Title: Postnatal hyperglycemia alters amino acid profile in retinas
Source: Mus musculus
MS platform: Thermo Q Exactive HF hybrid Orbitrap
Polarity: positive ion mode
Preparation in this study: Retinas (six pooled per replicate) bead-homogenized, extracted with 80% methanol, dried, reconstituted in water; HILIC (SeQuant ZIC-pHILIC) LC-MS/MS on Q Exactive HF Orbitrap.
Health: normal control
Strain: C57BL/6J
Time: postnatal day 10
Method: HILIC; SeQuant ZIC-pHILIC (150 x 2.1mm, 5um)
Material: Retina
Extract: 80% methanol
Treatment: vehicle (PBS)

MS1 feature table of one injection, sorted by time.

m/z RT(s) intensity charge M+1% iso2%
114.0882 384 3.2e5 - - -
114.0558 384 4.3e4 - - -
128.9328 384 3.2e4 - - -
279.1308 385 1.2e5 - - -
126.0221 385 9.5e4 - - -
190.0142 385 9.2e4 - - -
192.0865 385 4.0e4 - - -
220.1453 385 3.7e4 - - -
146.0811 386 2.6e5 - - -
171.0763 386 2.2e5 1 12 -
168.0324 386 1.4e5 - - -
206.0479 386 5.6e4 - - -
240.0839 386 3.2e4 - - -
115.0635 388 3.6e5 1 5 7
200.0915 388 7.5e4 - - -
325.1537 388 5.6e4 - - -
154.0473 388 3.0e4 - - -
227.1248 389 2.5e5 - - -
311.0222 389 5.1e4 - - -
182.1021 389 3.7e4 - - -
242.0065 389 3.7e4 - - -
373.0019 389 3.6e4 - - -
86.0607 391 2.9e5 - - -
85.0291 391 6.5e4 - - -
261.1207 391 5.2e4 - - -
380.1172 391 4.1e4 - - -
215.0483 391 4.0e4 - - -
144.1019 391 3.3e4 - - -
295.0356 391 3.0e4 - - -
283.1396 391 3.0e4 - - -
456.0661 392 1.0e5 - - -
188.0374 392 6.5e4 - - -
113.9998 392 4.9e4 - - -
255.1446 392 4.3e4 - - -
289.0403 394 3.7e5 1 8 -
114.0450 394 2.4e5 - - -
218.1977 394 9.7e4 1 10 -
182.0301 394 8.3e4 - - -
218.0818 394 7.8e4 - - -
226.0819 394 7.2e4 - - -
256.0269 394 6.9e4 - - -
189.1232 394 5.1e4 - - -
234.1414 394 2.9e4 - - -
95.0610 395 3.0e5 - - -
326.1455 395 1.9e5 1 17 -
198.0429 395 6.7e4 - - -
273.0535 395 6.3e4 - - -
192.1050 395 3.5e4 - - -
248.0638 395 3.2e4 - - -
315.1581 395 3.0e4 - - -
478.1465 397 3.1e5 - - -
193.0945 397 2.3e5 - - -
166.0467 397 2.3e5 - - -
250.0505 397 1.9e5 1 9 -
180.0323 397 1.5e5 - - -
413.1235 397 1.0e5 - - -
533.1103 397 7.8e4 - - -
486.0766 397 5.5e4 - - -
203.0346 397 4.7e4 - - -
72.0451 397 3.2e4 - - -
298.1142 398 3.6e5 1 12 24
267.0583 398 2.8e5 1 9 -
318.1907 398 1.8e5 1 15 -
182.0302 398 1.2e5 - - -
137.0683 398 9.9e4 - - -
105.0744 398 6.0e4 - - -
320.0962 398 5.5e4 - - -
181.0527 400 2.5e5 1 6 -
158.0811 400 8.0e4 - - -
174.0759 400 3.9e4 - - -
212.1502 401 9.2e4 - - -
479.1500 401 5.4e4 - - -
322.1022 401 3.2e4 - - -
154.0610 401 3.2e4 - - -
192.0687 401 3.2e4 - - -
479.0520 401 3.1e4 - - -
137.0743 403 3.7e5 - - -
120.1046 403 2.2e5 - - -
377.1738 403 1.6e5 - - -
205.0638 403 9.2e4 - - -
464.1470 403 9.1e4 - - -
214.0642 403 7.8e4 - - -
511.1284 403 6.6e4 - - -
371.0321 403 5.5e4 - - -
476.1013 403 5.5e4 - - -
245.1493 403 5.3e4 - - -
133.0689 403 5.1e4 - - -
252.0896 403 4.0e4 - - -
132.9648 403 3.9e4 - - -
387.2008 403 3.9e4 - - -
346.1317 403 3.8e4 - - -
146.1652 403 3.7e4 - - -
156.0767 403 3.5e4 - - -
188.0680 404 2.5e5 1 13 -
269.0740 404 1.0e5 - - -
148.0755 404 5.9e4 - - -
449.0096 404 5.9e4 - - -
241.0859 404 3.7e4 - - -
105.0702 404 3.2e4 - - -
120.0578 406 2.2e5 1 11 -
